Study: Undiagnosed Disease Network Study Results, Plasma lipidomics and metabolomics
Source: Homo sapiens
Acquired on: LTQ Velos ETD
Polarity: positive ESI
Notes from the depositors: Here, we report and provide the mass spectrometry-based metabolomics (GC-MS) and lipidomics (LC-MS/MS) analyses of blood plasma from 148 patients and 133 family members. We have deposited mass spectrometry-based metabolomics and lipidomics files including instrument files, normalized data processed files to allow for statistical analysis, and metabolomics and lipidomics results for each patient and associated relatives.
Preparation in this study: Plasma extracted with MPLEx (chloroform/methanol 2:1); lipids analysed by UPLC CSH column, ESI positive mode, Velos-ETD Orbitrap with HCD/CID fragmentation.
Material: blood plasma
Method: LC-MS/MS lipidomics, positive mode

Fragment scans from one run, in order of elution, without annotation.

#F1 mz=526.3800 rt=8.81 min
184.0694 (85%) / 185.0670 (33%) / 186.0708 (19%) / 506.4492 (4%) / 507.4323 (38%) / 508.4188 (100%) / 509.4194 (18%) / 526.3873 (11%)

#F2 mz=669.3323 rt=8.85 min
181.0264 (18%) / 189.0314 (3%) / 227.0473 (3%) / 245.0943 (8%) / 283.1101 (12%) / 313.1205 (32%) / 339.1726 (3%) / 353.1881 (3%) / 369.1832 (100%) / 383.1990 (3%) / 501.1456 (4%) / 557.2078 (55%) / 613.2704 (91%) / 669.3326 (40%)

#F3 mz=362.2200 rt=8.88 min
97.1185 (15%) / 99.0496 (22%) / 101.1327 (16%) / 111.1434 (9%) / 113.0208 (18%) / 115.1343 (9%) / 123.1048 (12%) / 125.0848 (3%) / 131.0738 (3%) / 132.1039 (7%) / 135.1377 (3%) / 137.1406 (4%) / 139.1458 (3%) / 141.1344 (8%) / 157.1269 (15%) / 169.1229 (3%) / 171.1733 (4%) / 181.1541 (4%) / 215.0786 (6%) / 232.2025 (8%) / 243.2927 (7%) / 250.1314 (3%) / 259.1552 (4%) / 271.2684 (5%) / 274.2621 (3%) / 283.8875 (3%) / 287.1973 (4%) / 295.3487 (3%) / 299.1712 (4%) / 302.0712 (15%) / 303.3274 (4%) / 326.2327 (10%) / 327.1691 (14%) / 343.3294 (6%) / 344.4133 (54%) / 345.1840 (100%)

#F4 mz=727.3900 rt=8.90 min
251.2077 (15%) / 253.1171 (18%) / 295.2125 (13%) / 307.3211 (13%) / 311.0024 (17%) / 353.1972 (13%) / 365.1625 (14%) / 367.2128 (20%) / 369.2628 (13%) / 397.1926 (17%) / 409.1780 (15%) / 427.2400 (17%) / 437.3545 (17%) / 439.1953 (22%) / 451.1304 (16%) / 481.3763 (19%) / 483.3342 (19%) / 495.3186 (17%) / 497.3987 (15%) / 537.3826 (21%) / 541.4521 (17%) / 597.3161 (61%) / 629.4720 (14%) / 633.4858 (13%) / 639.4907 (31%) / 667.4426 (58%) / 668.3701 (19%) / 669.4667 (55%) / 683.2214 (16%) / 691.3461 (21%) / 692.3391 (17%) / 695.5756 (17%) / 708.5794 (19%) / 709.5128 (100%) / 710.5026 (15%) / 718.4980 (23%)

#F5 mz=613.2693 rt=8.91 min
175.0159 (2%) / 181.0264 (9%) / 189.0314 (6%) / 227.0473 (6%) / 239.0472 (2%) / 241.0626 (2%) / 245.0943 (9%) / 257.0577 (3%) / 283.1099 (12%) / 297.1255 (3%) / 313.1204 (100%) / 327.1362 (3%) / 369.1831 (26%) / 501.1444 (8%) / 557.2075 (65%) / 613.2703 (24%)

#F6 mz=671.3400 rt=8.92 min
181.0262 (19%) / 182.0300 (6%) / 189.0312 (3%) / 227.0463 (3%) / 245.0937 (6%) / 246.0968 (2%) / 283.1104 (9%) / 284.1129 (6%) / 285.1166 (4%) / 313.1207 (17%) / 314.1239 (19%) / 315.1273 (9%) / 340.1764 (3%) / 354.1916 (2%) / 363.1733 (2%) / 369.1829 (49%) / 370.1865 (73%) / 371.1890 (40%) / 384.2018 (2%) / 502.1480 (2%) / 557.2059 (7%) / 558.2104 (37%) / 559.2126 (41%) / 613.2679 (4%) / 614.2729 (58%) / 615.2762 (100%) / 671.3318 (52%)

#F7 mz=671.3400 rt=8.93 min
283.2469 (2%) / 369.1752 (4%) / 370.1681 (6%) / 371.1691 (2%) / 558.2193 (5%) / 559.2337 (3%) / 575.3560 (7%) / 593.3179 (15%) / 613.3497 (13%) / 614.3364 (100%) / 615.2623 (72%) / 621.2891 (4%) / 639.3389 (8%) / 653.4801 (9%) / 654.5105 (5%)

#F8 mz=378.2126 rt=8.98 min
97.1298 (23%) / 99.0781 (44%) / 101.1280 (29%) / 113.0654 (23%) / 114.1459 (6%) / 115.0600 (32%) / 123.0954 (18%) / 125.0689 (13%) / 126.9909 (7%) / 131.0968 (9%) / 137.1601 (13%) / 139.1266 (6%) / 140.1764 (6%) / 141.1130 (22%) / 142.1574 (9%) / 155.1738 (7%) / 156.9771 (39%) / 159.0259 (7%) / 178.8843 (6%) / 195.2002 (17%) / 196.2380 (6%) / 215.1184 (5%) / 231.1016 (8%) / 248.2283 (22%) / 265.0965 (6%) / 311.2146 (7%) / 315.2668 (11%) / 318.1053 (19%) / 319.2960 (16%) / 320.2616 (9%) / 326.9991 (6%) / 332.1970 (11%) / 342.1684 (9%) / 343.2438 (11%) / 360.2828 (100%) / 361.2862 (88%)

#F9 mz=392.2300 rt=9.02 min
95.1183 (8%) / 97.1273 (22%) / 99.0971 (21%) / 109.1474 (6%) / 113.1395 (25%) / 115.1205 (10%) / 123.1308 (14%) / 127.1296 (9%) / 143.1308 (6%) / 149.0503 (29%) / 150.0063 (14%) / 157.0635 (21%) / 167.1268 (13%) / 171.1543 (7%) / 195.1818 (26%) / 243.1405 (8%) / 252.1265 (7%) / 262.1619 (10%) / 265.1108 (8%) / 279.1751 (17%) / 280.2343 (23%) / 293.3417 (8%) / 317.2711 (9%) / 329.2916 (10%) / 332.3089 (17%) / 334.2818 (8%) / 335.2351 (6%) / 341.2303 (8%) / 346.4117 (6%) / 356.4108 (13%) / 357.2133 (30%) / 364.3364 (6%) / 373.4497 (18%) / 374.3429 (91%) / 375.2198 (100%) / 384.4425 (9%)

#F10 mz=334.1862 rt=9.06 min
97.1361 (26%) / 101.1299 (25%) / 109.0948 (9%) / 113.1349 (15%) / 123.1261 (13%) / 125.1432 (7%) / 131.0877 (8%) / 149.0946 (20%) / 151.0204 (5%) / 152.1704 (5%) / 153.0743 (6%) / 157.0627 (24%) / 169.1250 (19%) / 171.1213 (26%) / 181.1792 (7%) / 194.2275 (5%) / 201.2097 (5%) / 206.2563 (4%) / 215.0999 (24%) / 243.1308 (8%) / 245.0622 (4%) / 247.2711 (5%) / 248.2983 (4%) / 257.2239 (8%) / 262.1965 (4%) / 264.2357 (4%) / 271.3092 (8%) / 274.2625 (15%) / 289.3256 (6%) / 298.1860 (8%) / 299.1753 (17%) / 306.3069 (7%) / 316.2577 (76%) / 317.2549 (100%) / 324.9839 (5%) / 325.8138 (5%)

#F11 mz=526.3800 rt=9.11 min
184.1080 (26%) / 185.0639 (9%) / 186.0710 (3%) / 506.5915 (3%) / 507.4303 (100%) / 508.3735 (56%)

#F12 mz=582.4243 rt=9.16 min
283.2892 (8%) / 524.4239 (100%) / 526.2803 (3%) / 564.5306 (4%) / 565.4508 (43%)

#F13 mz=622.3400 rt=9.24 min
449.3290 (2%) / 459.2727 (3%) / 481.3794 (3%) / 492.3357 (3%) / 503.1890 (9%) / 506.3888 (9%) / 519.2792 (3%) / 546.5143 (2%) / 561.5316 (6%) / 562.3542 (100%) / 563.2880 (17%) / 564.4776 (2%) / 587.4418 (4%) / 603.4081 (5%) / 604.4407 (23%) / 605.3383 (12%) / 612.8460 (4%) / 613.6848 (7%)

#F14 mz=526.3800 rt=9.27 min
184.0361 (24%) / 185.0439 (8%) / 186.0742 (4%) / 506.4236 (4%) / 507.4452 (38%) / 508.3909 (100%) / 509.3872 (4%) / 526.3854 (7%)

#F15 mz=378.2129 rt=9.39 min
85.1199 (7%) / 97.1077 (28%) / 99.1241 (63%) / 111.1092 (17%) / 113.1306 (23%) / 115.0905 (32%) / 123.0564 (28%) / 125.0886 (8%) / 131.0143 (7%) / 137.1056 (8%) / 139.1212 (10%) / 141.1816 (23%) / 142.1328 (9%) / 155.1702 (7%) / 157.0300 (37%) / 159.1287 (10%) / 171.1544 (10%) / 177.2064 (6%) / 179.1723 (9%) / 191.1302 (6%) / 195.2101 (11%) / 215.1031 (6%) / 229.1050 (7%) / 248.1521 (22%) / 264.3061 (6%) / 290.2974 (10%) / 295.2717 (6%) / 301.2808 (11%) / 318.1669 (31%) / 319.2489 (9%) / 320.2118 (6%) / 327.3140 (7%) / 342.2462 (9%) / 343.2585 (33%) / 360.2592 (100%) / 361.1757 (95%)

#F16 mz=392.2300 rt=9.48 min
97.1222 (12%) / 99.1305 (19%) / 101.0427 (6%) / 111.0006 (7%) / 113.0810 (21%) / 115.1303 (11%) / 123.0879 (7%) / 125.1123 (6%) / 133.1741 (6%) / 141.1633 (7%) / 149.0215 (24%) / 150.1014 (10%) / 153.0555 (5%) / 157.0770 (23%) / 167.1652 (7%) / 169.1613 (6%) / 171.0224 (5%) / 195.1768 (15%) / 262.1943 (9%) / 279.2094 (14%) / 280.2215 (14%) / 285.3112 (6%) / 304.2130 (6%) / 307.2838 (6%) / 329.2495 (9%) / 332.2048 (17%) / 333.2404 (7%) / 334.3120 (6%) / 341.2926 (5%) / 346.3901 (7%) / 348.3064 (6%) / 356.2898 (8%) / 357.2020 (31%) / 373.3897 (21%) / 374.2960 (81%) / 375.2102 (100%)

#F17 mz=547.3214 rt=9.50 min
123.0666 (3%) / 245.1594 (4%) / 255.2453 (3%) / 273.1715 (3%) / 309.2899 (4%) / 329.2983 (3%) / 345.1773 (3%) / 357.2127 (5%) / 361.2775 (4%) / 373.3397 (3%) / 375.3341 (5%) / 389.3660 (5%) / 405.3462 (5%) / 415.2975 (4%) / 417.3069 (11%) / 419.3333 (3%) / 433.2273 (8%) / 443.3879 (4%) / 447.3609 (5%) / 459.3651 (13%) / 470.3478 (5%) / 471.4394 (5%) / 473.4739 (7%) / 485.5107 (6%) / 487.3227 (44%) / 488.3486 (14%) / 489.3326 (11%) / 501.3581 (7%) / 502.7586 (4%) / 503.4963 (11%) / 511.6703 (11%) / 512.4575 (8%) / 528.6878 (16%) / 529.4482 (100%) / 530.3557 (37%) / 538.7198 (7%)

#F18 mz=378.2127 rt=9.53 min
99.0281 (48%) / 110.9722 (20%) / 113.1540 (27%) / 115.0721 (29%) / 123.0541 (17%) / 125.1197 (7%) / 131.1337 (10%) / 137.0985 (11%) / 139.1298 (14%) / 141.1793 (21%) / 150.9708 (9%) / 157.0519 (30%) / 159.1651 (8%) / 171.2172 (8%) / 191.1977 (7%) / 195.1281 (11%) / 202.9912 (9%) / 231.1963 (8%) / 248.2476 (26%) / 263.8981 (8%) / 272.2262 (8%) / 279.3042 (8%) / 289.2835 (9%) / 290.2668 (18%) / 301.2298 (11%) / 311.2106 (7%) / 315.2972 (8%) / 318.2214 (39%) / 319.2969 (8%) / 320.3044 (13%) / 327.3020 (11%) / 332.2451 (16%) / 343.2517 (17%) / 360.3746 (100%) / 361.1655 (75%) / 369.9709 (7%)

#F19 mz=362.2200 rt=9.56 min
97.0497 (18%) / 99.0845 (21%) / 101.0669 (12%) / 109.0981 (4%) / 111.1104 (8%) / 113.0297 (14%) / 115.0831 (9%) / 123.1165 (6%) / 127.1550 (4%) / 131.1697 (3%) / 132.1598 (3%) / 139.1365 (4%) / 141.1508 (4%) / 153.0981 (4%) / 157.0484 (12%) / 171.0743 (4%) / 181.2048 (6%) / 215.0308 (3%) / 232.1803 (3%) / 260.1353 (4%) / 264.2542 (3%) / 271.1353 (3%) / 285.2344 (5%) / 287.1120 (3%) / 289.9729 (3%) / 295.2803 (3%) / 302.1915 (7%) / 303.0836 (3%) / 316.3096 (4%) / 317.2444 (3%) / 318.2485 (3%) / 326.4017 (6%) / 327.2810 (14%) / 334.3705 (5%) / 344.4279 (38%) / 345.2008 (100%)

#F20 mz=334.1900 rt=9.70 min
99.1370 (14%) / 101.0581 (16%) / 109.0926 (13%) / 111.0816 (8%) / 113.0945 (12%) / 123.1484 (8%) / 127.1304 (5%) / 131.1233 (9%) / 135.1772 (4%) / 139.1601 (6%) / 141.1343 (8%) / 149.1547 (12%) / 150.9524 (4%) / 157.0544 (14%) / 167.0289 (18%) / 169.2178 (14%) / 171.1670 (19%) / 178.2215 (7%) / 187.1911 (4%) / 189.2044 (4%) / 190.1741 (4%) / 202.2296 (4%) / 204.2371 (4%) / 215.1808 (19%) / 229.1227 (4%) / 246.2589 (5%) / 257.2402 (6%) / 267.1859 (5%) / 271.1646 (7%) / 272.3276 (5%) / 274.1719 (9%) / 276.1864 (5%) / 299.1485 (10%) / 315.3887 (8%) / 316.2492 (37%) / 317.1817 (100%)

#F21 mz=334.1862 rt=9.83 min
97.1048 (29%) / 99.1001 (16%) / 101.0562 (22%) / 109.1431 (19%) / 111.0895 (11%) / 113.0690 (28%) / 115.0380 (26%) / 123.1470 (14%) / 131.1034 (10%) / 141.1371 (7%) / 143.1430 (4%) / 149.1305 (9%) / 155.1872 (8%) / 157.0112 (16%) / 167.1185 (10%) / 169.0429 (28%) / 171.1657 (23%) / 187.1870 (6%) / 202.2398 (5%) / 203.2217 (5%) / 204.2011 (9%) / 205.2498 (5%) / 215.2155 (16%) / 225.1680 (4%) / 243.1880 (5%) / 257.1575 (6%) / 271.0963 (4%) / 272.2454 (6%) / 274.3341 (9%) / 280.1970 (4%) / 288.3404 (8%) / 292.0763 (5%) / 299.1717 (21%) / 306.3578 (10%) / 316.2800 (60%) / 317.1698 (100%)

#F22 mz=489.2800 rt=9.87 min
209.1478 (4%) / 229.1424 (4%) / 277.1714 (4%) / 284.9705 (7%) / 287.2456 (4%) / 297.2762 (5%) / 299.2814 (4%) / 317.1734 (5%) / 319.2222 (6%) / 321.3081 (6%) / 327.2430 (8%) / 357.2690 (7%) / 359.1479 (11%) / 361.2303 (4%) / 363.3340 (4%) / 377.3038 (8%) / 389.3937 (9%) / 401.2778 (16%) / 404.2191 (5%) / 407.3795 (4%) / 413.4088 (7%) / 415.2993 (6%) / 429.2316 (17%) / 431.2443 (33%) / 433.2893 (6%) / 443.6740 (8%) / 445.2514 (14%) / 447.2860 (4%) / 453.5072 (9%) / 454.2885 (7%) / 457.3451 (11%) / 470.7062 (16%) / 471.4054 (100%) / 472.3138 (49%) / 477.8384 (6%) / 480.8575 (48%)

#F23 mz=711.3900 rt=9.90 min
123.0416 (10%) / 133.0868 (2%) / 137.0579 (5%) / 177.0896 (2%) / 179.1059 (2%) / 181.0839 (4%) / 193.0850 (4%) / 195.0995 (5%) / 209.0796 (5%) / 223.0954 (5%) / 235.0957 (2%) / 237.1100 (6%) / 251.1268 (3%) / 253.1026 (3%) / 253.1392 (2%) / 265.1061 (3%) / 267.1198 (3%) / 281.1389 (3%) / 293.1386 (2%) / 295.1505 (4%) / 307.1500 (4%) / 309.1673 (3%) / 323.1491 (3%) / 327.2264 (2%) / 365.1935 (2%) / 369.1830 (100%) / 407.2243 (3%) / 447.1697 (30%) / 467.2370 (2%) / 597.2785 (3%) / 621.3112 (8%) / 653.3361 (11%)

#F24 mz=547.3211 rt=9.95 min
245.2474 (4%) / 255.1901 (5%) / 276.7395 (4%) / 303.1529 (4%) / 309.2834 (6%) / 311.1583 (4%) / 333.2233 (4%) / 345.1273 (5%) / 359.3489 (4%) / 373.2974 (7%) / 387.3392 (5%) / 401.3753 (5%) / 417.3535 (19%) / 431.1371 (4%) / 433.2108 (5%) / 445.3809 (4%) / 447.3531 (6%) / 459.3609 (16%) / 470.2214 (4%) / 473.3918 (5%) / 485.3941 (4%) / 486.7609 (5%) / 487.4260 (25%) / 488.8308 (7%) / 489.4932 (8%) / 493.3941 (4%) / 501.3402 (7%) / 503.3540 (10%) / 505.4400 (4%) / 511.5029 (14%) / 512.4004 (8%) / 515.3738 (6%) / 528.5493 (25%) / 529.4871 (100%) / 530.4601 (44%) / 538.6293 (11%)

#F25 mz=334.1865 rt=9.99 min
93.0733 (5%) / 95.1263 (4%) / 97.0923 (25%) / 99.0677 (22%) / 101.1211 (31%) / 109.1040 (13%) / 113.1228 (17%) / 115.1258 (18%) / 123.1535 (15%) / 125.1237 (4%) / 127.1685 (6%) / 131.0951 (4%) / 137.1650 (7%) / 141.1406 (12%) / 149.1540 (22%) / 153.0671 (6%) / 155.1852 (4%) / 157.1702 (16%) / 167.1913 (13%) / 169.1480 (36%) / 171.1573 (23%) / 187.0836 (5%) / 204.1465 (11%) / 215.1091 (27%) / 257.1942 (8%) / 267.1045 (8%) / 270.1820 (4%) / 274.1841 (10%) / 277.0776 (8%) / 288.2743 (7%) / 290.3469 (4%) / 292.2282 (4%) / 298.2058 (6%) / 299.1342 (18%) / 316.2546 (72%) / 317.2248 (100%)

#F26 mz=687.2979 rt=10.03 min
198.9926 (19%) / 239.0475 (2%) / 331.0869 (22%) / 387.1494 (65%) / 519.1107 (15%) / 575.1734 (76%) / 631.2362 (100%) / 687.2986 (23%)

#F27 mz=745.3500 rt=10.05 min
91.9934 (5%) / 97.0935 (5%) / 106.8724 (6%) / 123.1335 (6%) / 133.0853 (12%) / 184.0736 (27%) / 387.1516 (11%) / 490.3172 (5%) / 502.4034 (6%) / 533.7821 (5%) / 575.1671 (14%) / 631.2376 (65%) / 635.1504 (6%) / 644.4673 (6%) / 687.2982 (100%) / 714.2016 (6%) / 714.6843 (5%)

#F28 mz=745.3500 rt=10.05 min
184.1457 (3%) / 615.5312 (5%) / 685.5063 (5%) / 686.8336 (5%) / 687.4504 (100%) / 726.8093 (3%) / 727.7063 (26%) / 728.6940 (11%)

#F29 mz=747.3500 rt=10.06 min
184.0546 (2%) / 517.4202 (2%) / 547.3828 (7%) / 559.5101 (4%) / 589.6160 (2%) / 616.5883 (3%) / 617.5416 (3%) / 633.2175 (4%) / 659.4567 (3%) / 686.7787 (6%) / 687.5228 (18%) / 688.4391 (45%) / 689.3947 (100%) / 701.5651 (3%) / 712.6340 (2%) / 715.6124 (3%) / 728.8116 (7%) / 729.6585 (32%) / 730.7468 (9%) / 738.4958 (7%) / 739.2144 (8%)

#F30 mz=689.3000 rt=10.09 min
198.9923 (8%) / 200.9892 (15%) / 239.0474 (3%) / 331.0865 (6%) / 332.0899 (6%) / 333.0834 (19%) / 387.1492 (14%) / 388.1524 (18%) / 389.1465 (58%) / 520.1127 (5%) / 521.1086 (12%) / 575.1736 (6%) / 576.1761 (26%) / 577.1715 (73%) / 631.2341 (4%) / 632.2388 (33%) / 633.2344 (100%) / 689.2975 (23%)

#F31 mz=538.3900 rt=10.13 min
184.0738 (20%) / 419.9003 (5%) / 478.8157 (4%) / 520.4265 (100%) / 521.3124 (5%)

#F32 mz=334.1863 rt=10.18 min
73.0645 (5%) / 81.1083 (4%) / 95.0786 (7%) / 99.0775 (19%) / 101.0580 (28%) / 109.0930 (10%) / 111.0790 (8%) / 113.0679 (16%) / 115.0823 (17%) / 125.1662 (5%) / 141.1425 (12%) / 144.9404 (4%) / 149.1302 (16%) / 151.0832 (4%) / 155.2025 (9%) / 157.1107 (27%) / 167.1602 (19%) / 169.1933 (26%) / 171.0989 (27%) / 173.1855 (5%) / 178.1165 (5%) / 179.2003 (5%) / 183.1810 (6%) / 204.1643 (15%) / 215.1632 (18%) / 229.2861 (4%) / 249.2257 (4%) / 257.1568 (10%) / 259.2507 (5%) / 271.0895 (7%) / 274.2136 (14%) / 278.1148 (6%) / 292.3580 (5%) / 299.2259 (22%) / 316.2430 (52%) / 317.1368 (100%)

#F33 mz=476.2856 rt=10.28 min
113.1551 (3%) / 123.1083 (3%) / 211.1876 (2%) / 249.2541 (2%) / 271.1834 (3%) / 285.2746 (3%) / 291.2648 (3%) / 319.3351 (3%) / 321.1924 (2%) / 333.2297 (4%) / 335.3433 (2%) / 345.1977 (3%) / 346.4167 (3%) / 347.3624 (5%) / 349.3750 (2%) / 361.2834 (2%) / 363.2652 (5%) / 375.3264 (2%) / 377.2666 (5%) / 389.3366 (6%) / 400.2799 (3%) / 401.2968 (3%) / 403.2688 (4%) / 415.4347 (2%) / 417.2586 (13%) / 419.3887 (6%) / 431.3185 (6%) / 433.1622 (5%) / 441.3929 (14%) / 442.2865 (4%) / 445.4599 (3%) / 459.3772 (100%) / 460.3124 (37%) / 468.8495 (8%)

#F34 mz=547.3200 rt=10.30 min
259.1372 (4%) / 265.1965 (7%) / 269.2241 (5%) / 301.0315 (4%) / 309.3389 (4%) / 343.1976 (5%) / 357.2512 (5%) / 363.2654 (4%) / 371.1837 (5%) / 399.1475 (4%) / 403.3649 (5%) / 415.1494 (6%) / 417.2917 (17%) / 427.3432 (4%) / 433.2268 (6%) / 447.2816 (6%) / 453.2926 (4%) / 457.3915 (4%) / 459.3961 (10%) / 470.3799 (4%) / 471.3727 (5%) / 473.3373 (7%) / 484.8381 (5%) / 485.5345 (4%) / 487.4243 (19%) / 489.2669 (13%) / 501.3866 (6%) / 503.2373 (11%) / 511.4410 (12%) / 512.3438 (12%) / 515.3709 (4%) / 519.1904 (4%) / 528.4285 (20%) / 529.4052 (100%) / 530.4063 (50%) / 536.0068 (5%)

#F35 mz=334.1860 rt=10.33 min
97.1233 (20%) / 99.1191 (14%) / 101.1111 (20%) / 111.1336 (10%) / 115.1293 (13%) / 125.0196 (3%) / 131.1577 (8%) / 139.1422 (5%) / 141.1669 (9%) / 149.1550 (15%) / 157.1094 (18%) / 167.2088 (17%) / 169.1453 (25%) / 171.1315 (18%) / 173.1367 (5%) / 183.0925 (7%) / 187.1895 (5%) / 188.8793 (7%) / 204.0928 (11%) / 205.1446 (9%) / 211.2339 (4%) / 215.1319 (14%) / 217.1458 (3%) / 231.2522 (4%) / 257.2407 (5%) / 263.2122 (4%) / 267.1751 (5%) / 271.3219 (6%) / 274.2178 (16%) / 277.0766 (5%) / 288.2975 (8%) / 298.1776 (6%) / 299.1770 (16%) / 306.3446 (5%) / 316.1894 (69%) / 317.2407 (100%)

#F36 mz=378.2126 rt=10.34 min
97.1002 (28%) / 101.0745 (17%) / 109.1296 (9%) / 111.1506 (22%) / 113.0404 (26%) / 115.1484 (27%) / 121.1423 (6%) / 123.0540 (22%) / 125.0756 (9%) / 135.1803 (5%) / 137.0837 (7%) / 138.1345 (5%) / 141.1150 (13%) / 142.0815 (13%) / 157.0684 (24%) / 159.0843 (6%) / 169.1570 (9%) / 171.1927 (9%) / 231.1373 (5%) / 248.1711 (31%) / 265.2564 (5%) / 274.1636 (10%) / 288.9816 (6%) / 290.1928 (11%) / 318.1932 (17%) / 319.2051 (7%) / 320.1759 (6%) / 332.3306 (7%) / 334.3665 (5%) / 336.3376 (9%) / 342.3512 (12%) / 343.1526 (23%) / 350.2820 (6%) / 359.3955 (12%) / 360.3148 (100%) / 361.3263 (82%)

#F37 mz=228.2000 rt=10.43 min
95.0832 (3%) / 97.1058 (3%) / 129.0523 (2%) / 151.1644 (3%) / 170.0993 (3%) / 175.1438 (34%) / 192.1748 (2%) / 193.1552 (81%) / 210.1454 (19%) / 211.1574 (100%)

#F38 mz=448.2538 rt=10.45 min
99.1060 (16%) / 101.1392 (5%) / 109.0793 (9%) / 111.1140 (6%) / 113.0906 (12%) / 115.0350 (21%) / 123.0770 (15%) / 125.1223 (6%) / 125.9805 (9%) / 127.1010 (5%) / 137.1800 (6%) / 139.1219 (5%) / 155.0752 (6%) / 157.0702 (16%) / 165.2055 (5%) / 169.0458 (30%) / 179.1721 (7%) / 187.1779 (6%) / 204.1229 (14%) / 213.0891 (5%) / 290.2469 (9%) / 318.2545 (28%) / 371.2593 (13%) / 381.2730 (9%) / 385.3369 (6%) / 388.3798 (9%) / 390.3689 (7%) / 397.3241 (7%) / 403.4478 (11%) / 412.0598 (6%) / 413.2561 (32%) / 429.4524 (21%) / 430.3905 (49%) / 431.2717 (100%) / 432.2251 (7%) / 439.6798 (15%)

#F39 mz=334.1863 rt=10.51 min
97.1099 (23%) / 99.1146 (14%) / 101.0838 (26%) / 109.0771 (18%) / 111.0915 (16%) / 113.0412 (18%) / 121.0920 (6%) / 123.0986 (17%) / 131.0790 (5%) / 141.1040 (5%) / 149.0598 (16%) / 155.1227 (6%) / 157.0399 (23%) / 165.0097 (5%) / 167.1133 (9%) / 169.0948 (18%) / 171.2123 (19%) / 173.0956 (5%) / 177.0529 (4%) / 178.1833 (4%) / 180.8838 (5%) / 187.1148 (7%) / 191.1708 (4%) / 204.2177 (6%) / 215.1476 (15%) / 236.1972 (4%) / 241.1535 (5%) / 247.2413 (4%) / 257.0440 (8%) / 274.2799 (14%) / 276.2714 (6%) / 288.1430 (8%) / 289.1997 (6%) / 299.1920 (21%) / 316.2544 (56%) / 317.1311 (100%)

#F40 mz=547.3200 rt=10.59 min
177.1230 (5%) / 265.2310 (5%) / 269.0773 (6%) / 279.2606 (4%) / 305.1877 (4%) / 309.0865 (4%) / 311.2816 (4%) / 319.0910 (5%) / 343.1776 (5%) / 362.4397 (4%) / 389.2352 (5%) / 391.3070 (5%) / 403.2125 (7%) / 405.3077 (5%) / 417.2227 (29%) / 427.3062 (7%) / 428.2736 (4%) / 429.2253 (4%) / 433.1426 (4%) / 435.3640 (5%) / 447.4217 (6%) / 459.2903 (13%) / 470.2022 (4%) / 471.1747 (6%) / 485.4289 (6%) / 487.3169 (24%) / 489.2848 (15%) / 501.4060 (5%) / 503.2108 (10%) / 511.3591 (12%) / 512.3540 (15%) / 528.5966 (28%) / 529.4705 (100%) / 530.4692 (53%) / 536.4877 (6%) / 538.7385 (4%)
